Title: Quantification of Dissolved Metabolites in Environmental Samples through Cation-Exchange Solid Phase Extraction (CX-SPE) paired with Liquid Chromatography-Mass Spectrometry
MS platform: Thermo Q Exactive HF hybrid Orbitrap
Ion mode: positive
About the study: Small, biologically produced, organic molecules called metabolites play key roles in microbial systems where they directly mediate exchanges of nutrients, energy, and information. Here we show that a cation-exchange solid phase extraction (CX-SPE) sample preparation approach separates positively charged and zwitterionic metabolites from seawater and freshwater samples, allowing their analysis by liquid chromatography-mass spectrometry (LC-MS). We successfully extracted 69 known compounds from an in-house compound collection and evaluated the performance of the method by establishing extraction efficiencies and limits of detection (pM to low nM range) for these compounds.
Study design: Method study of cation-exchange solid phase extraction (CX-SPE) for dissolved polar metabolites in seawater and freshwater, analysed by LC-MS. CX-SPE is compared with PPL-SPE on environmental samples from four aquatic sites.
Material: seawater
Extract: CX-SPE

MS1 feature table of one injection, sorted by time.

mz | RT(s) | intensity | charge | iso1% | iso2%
86.072 | 704 | 1.9e4 | - | - | -
137.107 | 704 | 1.8e4 | - | - | -
164.118 | 704 | 1.8e4 | - | - | -
135.067 | 704 | 1.7e4 | - | - | -
130.098 | 705 | 9.7e4 | - | - | -
101.108 | 705 | 5.0e4 | - | - | -
114.066 | 705 | 4.8e4 | - | - | -
144.077 | 705 | 4.7e4 | - | - | -
88.040 | 705 | 3.5e4 | - | - | -
178.009 | 706 | 4.4e4 | - | - | -
134.045 | 707 | 8.2e4 | - | - | -
130.050 | 707 | 4.2e4 | - | - | -
103.051 | 709 | 1.3e5 | - | - | -
132.077 | 709 | 1.1e5 | - | - | -
365.106 | 709 | 8.3e4 | - | - | -
283.028 | 709 | 3.2e4 | - | - | -
120.003 | 709 | 3.2e4 | - | - | -
117.066 | 710 | 9.4e4 | - | - | -
472.134 | 710 | 1.9e4 | - | - | -
432.238 | 710 | 1.9e4 | - | - | -
189.087 | 711 | 9.0e4 | - | - | -
103.956 | 711 | 1.7e4 | - | - | -
261.046 | 712 | 7.7e4 | - | - | -
360.150 | 713 | 3.3e4 | - | - | -
360.037 | 713 | 2.6e4 | - | - | -
192.024 | 713 | 1.9e4 | - | - | -
279.903 | 713 | 1.9e4 | - | - | -
335.978 | 714 | 1.9e4 | - | - | -
587.750 | 714 | 1.9e4 | - | - | -
291.069 | 714 | 1.7e4 | - | - | -
133.063 | 715 | 2.2e4 | - | - | -
193.082 | 715 | 1.9e4 | - | - | -
242.223 | 715 | 1.8e4 | - | - | -
139.098 | 718 | 2.2e4 | - | - | -
102.067 | 719 | 6.6e4 | - | - | -
114.103 | 719 | 5.7e4 | - | - | -
141.074 | 719 | 5.5e4 | - | - | -
130.098 | 719 | 5.3e4 | - | - | -
116.082 | 719 | 3.0e4 | - | - | -
99.067 | 719 | 2.9e4 | - | - | -
137.082 | 719 | 2.6e4 | - | - | -
156.113 | 719 | 2.4e4 | - | - | -
100.051 | 719 | 2.1e4 | - | - | -
155.093 | 719 | 2.1e4 | - | - | -
115.051 | 719 | 1.7e4 | - | - | -
276.895 | 720 | 2.0e4 | - | - | -
340.042 | 720 | 1.7e4 | - | - | -
382.877 | 723 | 2.4e4 | - | - | -
378.863 | 723 | 2.4e4 | - | - | -
338.870 | 724 | 2.4e4 | - | - | -
278.903 | 725 | 1.1e5 | - | - | -
176.103 | 725 | 6.4e4 | - | - | -
300.885 | 725 | 6.0e4 | - | - | -
104.059 | 725 | 1.9e4 | - | - | -
314.149 | 726 | 3.7e4 | - | - | -
356.881 | 726 | 3.6e4 | - | - | -
240.918 | 726 | 3.4e4 | - | - | -
198.085 | 726 | 3.2e4 | - | - | -
396.916 | 726 | 2.0e4 | - | - | -
336.862 | 726 | 1.9e4 | - | - | -
181.033 | 727 | 7.8e4 | - | - | -
294.952 | 727 | 6.4e4 | - | - | -
402.884 | 727 | 1.7e4 | - | - | -
245.074 | 728 | 2.2e4 | - | - | -
140.959 | 729 | 7.0e4 | - | - | -
86.035 | 731 | 9.5e4 | - | - | -
399.891 | 731 | 1.8e4 | - | - | -
118.062 | 732 | 9.9e4 | - | - | -
464.993 | 732 | 1.7e4 | - | - | -
218.936 | 733 | 8.0e4 | - | - | -
347.139 | 733 | 7.2e4 | - | - | -
274.996 | 733 | 5.4e4 | - | - | -
400.888 | 733 | 5.2e4 | - | - | -
223.015 | 733 | 2.5e4 | - | - | -
316.023 | 733 | 2.0e4 | - | - | -
201.033 | 734 | 1.0e5 | - | - | -
322.867 | 734 | 2.3e4 | - | - | -
296.978 | 736 | 1.7e4 | - | - | -
467.147 | 736 | 1.7e4 | - | - | -
133.063 | 739 | 1.8e4 | - | - | -
161.129 | 741 | 5.0e4 | - | - | -
215.066 | 741 | 2.0e4 | - | - | -
130.098 | 743 | 3.0e4 | - | - | -
114.103 | 743 | 2.9e4 | - | - | -
141.074 | 743 | 2.0e4 | - | - | -
146.092 | 743 | 1.9e4 | - | - | -
324.002 | 743 | 1.8e4 | - | - | -
344.014 | 744 | 5.2e4 | - | - | -
601.061 | 744 | 2.4e4 | - | - | -
389.973 | 745 | 1.0e5 | 1 | 13 | -
302.020 | 745 | 5.5e4 | - | - | -
429.966 | 745 | 2.5e4 | - | - | -
363.036 | 746 | 2.9e4 | - | - | -
507.944 | 746 | 2.1e4 | - | - | -
579.079 | 746 | 2.0e4 | - | - | -
381.986 | 746 | 1.8e4 | - | - | -
106.053 | 749 | 3.5e4 | - | - | -
112.062 | 750 | 4.2e4 | - | - | -
384.221 | 750 | 1.7e4 | - | - | -
288.975 | 755 | 2.4e4 | - | - | -
231.055 | 755 | 2.1e4 | - | - | -
209.154 | 755 | 1.8e4 | - | - | -
204.033 | 757 | 2.2e4 | - | - | -
207.018 | 758 | 5.2e4 | - | - | -
115.123 | 758 | 3.2e4 | - | - | -
505.093 | 758 | 2.7e4 | - | - | -
398.125 | 758 | 2.7e4 | - | - | -
588.233 | 759 | 9.5e4 | - | - | -
435.105 | 759 | 8.2e4 | - | - | -
461.128 | 759 | 7.4e4 | - | - | -
379.150 | 759 | 3.2e4 | - | - | -
437.101 | 759 | 2.6e4 | - | - | -
457.087 | 759 | 2.6e4 | - | - | -
587.750 | 759 | 2.5e4 | - | - | -
477.104 | 759 | 2.1e4 | - | - | -
349.018 | 759 | 1.9e4 | - | - | -
610.215 | 759 | 1.8e4 | - | - | -
216.095 | 759 | 1.7e4 | - | - | -
371.187 | 760 | 1.2e5 | - | - | -
483.110 | 760 | 8.3e4 | - | - | -
393.120 | 760 | 5.7e4 | - | - | -
374.195 | 760 | 2.2e4 | - | - | -
162.087 | 760 | 1.8e4 | - | - | -
731.302 | 760 | 1.7e4 | - | - | -
337.154 | 761 | 3.3e4 | - | - | -
245.074 | 764 | 3.4e4 | - | - | -
543.161 | 765 | 2.7e4 | - | - | -
521.180 | 765 | 2.6e4 | - | - | -
164.007 | 767 | 8.1e4 | - | - | -
333.039 | 767 | 4.5e4 | - | - | -
400.093 | 767 | 4.5e4 | - | - | -
355.021 | 767 | 3.8e4 | - | - | -
587.249 | 767 | 3.6e4 | - | - | -
184.980 | 767 | 2.1e4 | - | - | -
228.997 | 768 | 1.2e5 | - | - | -
170.012 | 769 | 6.8e4 | - | - | -
311.057 | 769 | 3.5e4 | - | - | -
204.979 | 769 | 3.1e4 | - | - | -
334.962 | 769 | 2.7e4 | - | - | -
126.078 | 769 | 2.2e4 | - | - | -
286.956 | 769 | 1.9e4 | - | - | -
127.025 | 770 | 8.1e4 | - | - | -
238.977 | 770 | 7.3e4 | - | - | -
294.969 | 770 | 6.3e4 | - | - | -
378.111 | 770 | 5.5e4 | - | - | -
246.964 | 770 | 3.5e4 | - | - | -
213.976 | 770 | 3.4e4 | - | - | -
195.013 | 770 | 2.6e4 | - | - | -
383.010 | 770 | 2.1e4 | - | - | -
124.006 | 771 | 2.3e4 | - | - | -
172.024 | 772 | 2.1e4 | - | - | -
428.083 | 772 | 1.9e4 | - | - | -
113.108 | 773 | 7.7e4 | - | - | -
103.087 | 773 | 7.3e4 | - | - | -
102.067 | 773 | 7.1e4 | - | - | -
99.092 | 773 | 6.3e4 | - | - | -
114.103 | 773 | 5.5e4 | - | - | -
156.991 | 773 | 5.1e4 | - | - | -
130.098 | 773 | 4.7e4 | - | - | -
130.134 | 773 | 4.6e4 | - | - | -
116.082 | 773 | 3.5e4 | - | - | -
154.098 | 773 | 3.4e4 | - | - | -
144.113 | 773 | 2.9e4 | - | - | -
141.074 | 773 | 2.8e4 | - | - | -
153.114 | 773 | 2.7e4 | - | - | -
128.118 | 773 | 2.7e4 | - | - | -
146.092 | 773 | 2.3e4 | - | - | -
158.986 | 773 | 2.1e4 | - | - | -
139.097 | 773 | 2.0e4 | - | - | -
157.134 | 773 | 1.8e4 | - | - | -
278.969 | 774 | 2.5e4 | - | - | -
235.958 | 774 | 2.0e4 | - | - | -
160.083 | 776 | 2.3e4 | - | - | -
136.022 | 777 | 5.8e4 | - | - | -
245.079 | 777 | 3.2e4 | - | - | -
130.958 | 777 | 1.9e4 | - | - | -
294.874 | 779 | 1.7e4 | - | - | -
231.061 | 780 | 2.1e4 | - | - | -
120.941 | 785 | 2.2e4 | - | - | -
402.016 | 787 | 3.0e4 | - | - | -
252.025 | 788 | 4.2e4 | - | - | -
133.064 | 789 | 1.8e4 | - | - | -
243.120 | 792 | 9.5e4 | - | - | -
352.047 | 792 | 1.7e4 | - | - | -
402.883 | 799 | 2.4e4 | - | - | -
129.957 | 801 | 3.1e4 | - | - | -
296.053 | 802 | 6.3e4 | - | - | -
263.088 | 803 | 6.4e4 | - | - | -
285.069 | 804 | 3.6e4 | - | - | -
332.869 | 804 | 1.8e4 | - | - | -
290.884 | 806 | 2.3e4 | - | - | -
340.042 | 806 | 1.9e4 | - | - | -
200.975 | 810 | 2.7e4 | - | - | -
276.895 | 810 | 1.7e4 | - | - | -
362.023 | 811 | 5.1e4 | - | - | -
178.993 | 815 | 3.5e4 | - | - | -
191.988 | 816 | 2.0e4 | - | - | -
210.930 | 816 | 1.7e4 | - | - | -
250.892 | 817 | 4.1e4 | - | - | -
296.918 | 817 | 3.6e4 | - | - | -
322.910 | 817 | 2.6e4 | - | - | -
540.211 | 817 | 1.7e4 | - | - | -
230.916 | 819 | 4.3e4 | - | - | -
193.002 | 819 | 4.3e4 | - | - | -
214.984 | 820 | 2.5e4 | - | - | -
262.960 | 821 | 2.7e4 | - | - | -
284.942 | 821 | 2.7e4 | - | - | -
274.910 | 822 | 1.2e5 | - | - | -
292.876 | 822 | 4.3e4 | - | - | -
198.965 | 823 | 2.3e4 | - | - | -
232.912 | 823 | 1.8e4 | - | - | -
78.956 | 825 | 4.6e4 | - | - | -
220.947 | 825 | 2.0e4 | - | - | -
208.934 | 828 | 3.8e4 | - | - | -
226.905 | 828 | 3.2e4 | - | - | -
380.875 | 828 | 2.1e4 | - | - | -
382.877 | 828 | 1.9e4 | - | - | -
202.922 | 829 | 2.6e4 | - | - | -
340.882 | 830 | 4.7e4 | - | - | -
260.981 | 830 | 3.3e4 | - | - | -
194.997 | 830 | 2.0e4 | - | - | -
282.962 | 830 | 1.7e4 | - | - | -
202.934 | 831 | 3.1e4 | - | - | -
162.929 | 831 | 1.9e4 | - | - | -
305.048 | 831 | 1.8e4 | - | - | -
318.901 | 832 | 3.6e4 | - | - | -
209.013 | 834 | 2.3e4 | - | - | -
186.912 | 835 | 3.0e4 | - | - | -
268.947 | 838 | 1.0e5 | - | - | -
287.991 | 838 | 5.1e4 | - | - | -
319.107 | 838 | 3.7e4 | - | - | -
308.939 | 838 | 3.4e4 | - | - | -
458.053 | 839 | 2.4e4 | - | - | -
184.920 | 843 | 3.0e4 | - | - | -
324.942 | 847 | 1.9e4 | - | - | -
200.968 | 847 | 1.8e4 | - | - | -
270.885 | 848 | 3.1e4 | - | - | -
92.071 | 850 | 4.3e4 | - | - | -
310.877 | 850 | 2.3e4 | - | - | -
422.869 | 851 | 1.9e4 | - | - | -
204.913 | 852 | 6.6e4 | - | - | -
146.926 | 852 | 2.2e4 | - | - | -
164.930 | 854 | 2.3e4 | - | - | -
180.895 | 855 | 2.1e4 | - | - | -
254.980 | 856 | 2.0e4 | - | - | -
107.061 | 857 | 3.2e4 | - | - | -
97.051 | 857 | 1.9e4 | - | - | -
70.041 | 857 | 1.8e4 | - | - | -
70.066 | 857 | 7.3e4 | - | - | -
96.056 | 857 | 4.8e4 | - | - | -
112.062 | 857 | 4.3e4 | - | - | -
250.025 | 857 | 3.1e4 | - | - | -
120.056 | 857 | 2.7e4 | - | - | -
120.081 | 857 | 1.9e4 | - | - | -
304.923 | 858 | 4.4e4 | - | - | -
480.035 | 858 | 2.5e4 | - | - | -
324.913 | 858 | 2.1e4 | - | - | -
108.045 | 858 | 1.7e4 | - | - | -
308.939 | 859 | 1.2e5 | - | - | -
374.911 | 859 | 4.7e4 | - | - | -
352.929 | 859 | 2.3e4 | - | - | -
414.930 | 859 | 2.1e4 | - | - | -
326.905 | 859 | 2.1e4 | - | - | -
286.957 | 861 | 6.2e4 | - | - | -
309.973 | 861 | 5.8e4 | - | - | -
126.970 | 861 | 3.8e4 | - | - | -
284.921 | 861 | 3.6e4 | - | - | -
554.923 | 861 | 3.1e4 | - | - | -
528.899 | 861 | 1.9e4 | - | - | -
458.053 | 862 | 1.2e5 | - | - | -
140.986 | 862 | 9.2e4 | - | - | -
542.915 | 862 | 2.4e4 | - | - | -
186.953 | 862 | 1.8e4 | - | - | -
682.029 | 863 | 6.8e4 | 1 | 28 | -
710.890 | 863 | 2.9e4 | - | - | -
445.006 | 863 | 2.7e4 | - | - | -
464.933 | 863 | 2.1e4 | - | - | -
214.960 | 863 | 2.0e4 | - | - | -
660.046 | 863 | 2.0e4 | - | - | -
232.998 | 863 | 1.9e4 | - | - | -
426.977 | 863 | 1.9e4 | - | - | -
677.073 | 864 | 2.0e4 | - | - | -
242.010 | 864 | 1.9e4 | - | - | -
228.123 | 864 | 1.8e4 | - | - | -
115.095 | 864 | 1.7e4 | - | - | -
461.030 | 865 | 9.0e4 | - | - | -
224.983 | 865 | 2.5e4 | - | - | -
524.904 | 865 | 2.2e4 | - | - | -
481.959 | 865 | 1.9e4 | - | - | -
432.238 | 865 | 1.7e4 | - | - | -
444.003 | 866 | 1.4e5 | - | - | -
262.939 | 866 | 1.3e5 | - | - | -
486.915 | 866 | 1.1e5 | 1 | 20 | 20
237.054 | 866 | 6.3e4 | - | - | -
439.048 | 866 | 5.6e4 | - | - | -
220.028 | 866 | 5.1e4 | - | - | -
456.074 | 866 | 4.1e4 | - | - | -
266.009 | 866 | 3.9e4 | - | - | -
290.073 | 866 | 3.0e4 | - | - | -
368.050 | 866 | 2.7e4 | - | - | -
532.439 | 866 | 1.9e4 | - | - | -
384.221 | 866 | 1.8e4 | - | - | -
353.056 | 866 | 1.8e4 | - | - | -
105.043 | 868 | 2.7e4 | - | - | -
313.996 | 869 | 2.0e4 | - | - | -
814.865 | 870 | 2.1e4 | - | - | -
459.056 | 870 | 2.0e4 | - | - | -
590.890 | 871 | 7.1e4 | - | - | -
492.922 | 871 | 6.3e4 | - | - | -
382.888 | 871 | 2.3e4 | - | - | -
344.932 | 871 | 2.2e4 | - | - | -
612.871 | 871 | 1.9e4 | - | - | -
528.899 | 871 | 1.7e4 | - | - | -
582.918 | 873 | 1.9e4 | - | - | -
358.942 | 874 | 5.5e4 | - | - | -
380.924 | 874 | 5.2e4 | - | - | -
364.935 | 874 | 2.6e4 | - | - | -
289.049 | 874 | 2.4e4 | - | - | -
578.002 | 874 | 2.2e4 | - | - | -
326.905 | 874 | 2.2e4 | - | - | -
486.863 | 874 | 1.8e4 | - | - | -
388.896 | 875 | 6.3e4 | - | - | -
278.903 | 875 | 1.9e4 | - | - | -
80.948 | 876 | 3.2e4 | - | - | -
274.910 | 876 | 3.0e4 | - | - | -
144.928 | 877 | 1.1e5 | - | - | -
168.946 | 877 | 8.6e4 | - | - | -
234.918 | 877 | 7.9e4 | - | - | -
212.033 | 877 | 4.2e4 | - | - | -
400.888 | 877 | 2.3e4 | - | - | -
256.059 | 878 | 2.3e4 | - | - | -
230.916 | 878 | 1.8e4 | - | - | -
204.913 | 880 | 1.3e5 | - | - | -
346.054 | 880 | 4.6e4 | - | - | -
262.913 | 880 | 4.2e4 | - | - | -
290.908 | 880 | 2.5e4 | - | - | -
220.887 | 880 | 2.2e4 | - | - | -
338.872 | 880 | 2.1e4 | - | - | -
310.877 | 880 | 2.0e4 | - | - | -
302.905 | 880 | 1.8e4 | - | - | -
196.941 | 881 | 8.8e4 | - | - | -
298.880 | 881 | 6.4e4 | - | - | -
270.885 | 881 | 4.1e4 | - | - | -
166.916 | 881 | 3.1e4 | - | - | -
262.960 | 881 | 2.8e4 | - | - | -
172.922 | 881 | 2.4e4 | - | - | -
368.037 | 881 | 2.1e4 | - | - | -
376.008 | 881 | 2.0e4 | - | - | -
236.944 | 882 | 1.7e4 | - | - | -
134.967 | 883 | 1.2e5 | - | - | -
268.926 | 883 | 3.7e4 | - | - | -
254.916 | 883 | 3.5e4 | - | - | -
410.857 | 883 | 2.0e4 | - | - | -
487.986 | 883 | 1.8e4 | - | - | -
276.898 | 884 | 1.4e5 | - | - | -
396.847 | 884 | 4.0e4 | - | - | -
388.875 | 884 | 3.9e4 | - | - | -
466.004 | 884 | 2.3e4 | - | - | -
292.872 | 884 | 2.0e4 | - | - | -
495.958 | 884 | 1.7e4 | - | - | -
366.893 | 884 | 1.7e4 | - | - | -
207.109 | 885 | 1.1e5 | - | - | -
105.045 | 885 | 4.8e4 | - | - | -
300.844 | 885 | 2.9e4 | - | - | -
382.909 | 885 | 2.7e4 | - | - | -
418.829 | 885 | 2.3e4 | - | - | -
115.964 | 885 | 1.9e4 | - | - | -
180.894 | 887 | 7.1e4 | - | - | -
286.866 | 887 | 2.2e4 | - | - | -
516.797 | 887 | 1.9e4 | - | - | -
118.117 | 888 | 2.0e4 | - | - | -
306.852 | 889 | 7.4e4 | - | - | -
206.931 | 889 | 2.7e4 | - | - | -
326.880 | 889 | 2.0e4 | - | - | -
426.801 | 889 | 1.9e4 | - | - | -
404.819 | 890 | 8.9e4 | - | - | -
524.769 | 890 | 4.4e4 | - | - | -
591.403 | 890 | 1.8e4 | - | - | -
396.037 | 890 | 1.7e4 | - | - | -
304.898 | 891 | 1.3e5 | - | - | -
424.848 | 891 | 6.4e4 | - | - | -
544.797 | 891 | 3.5e4 | - | - | -
225.976 | 891 | 2.2e4 | - | - | -
335.102 | 892 | 7.9e4 | - | - | -
144.934 | 892 | 3.8e4 | - | - | -
299.943 | 892 | 2.5e4 | - | - | -
492.324 | 892 | 1.9e4 | - | - | -
402.867 | 892 | 1.9e4 | - | - | -
296.045 | 893 | 4.4e4 | - | - | -
162.967 | 893 | 3.7e4 | - | - | -
200.923 | 893 | 1.9e4 | - | - | -
265.004 | 894 | 1.2e5 | - | - | -
106.053 | 894 | 2.7e4 | - | - | -
230.150 | 894 | 1.7e4 | - | - | -
290.072 | 895 | 7.6e4 | - | - | -
367.971 | 895 | 5.6e4 | - | - | -
251.991 | 895 | 4.1e4 | - | - | -
717.908 | 895 | 3.5e4 | - | - | -
175.038 | 895 | 2.4e4 | - | - | -
179.994 | 895 | 2.4e4 | - | - | -
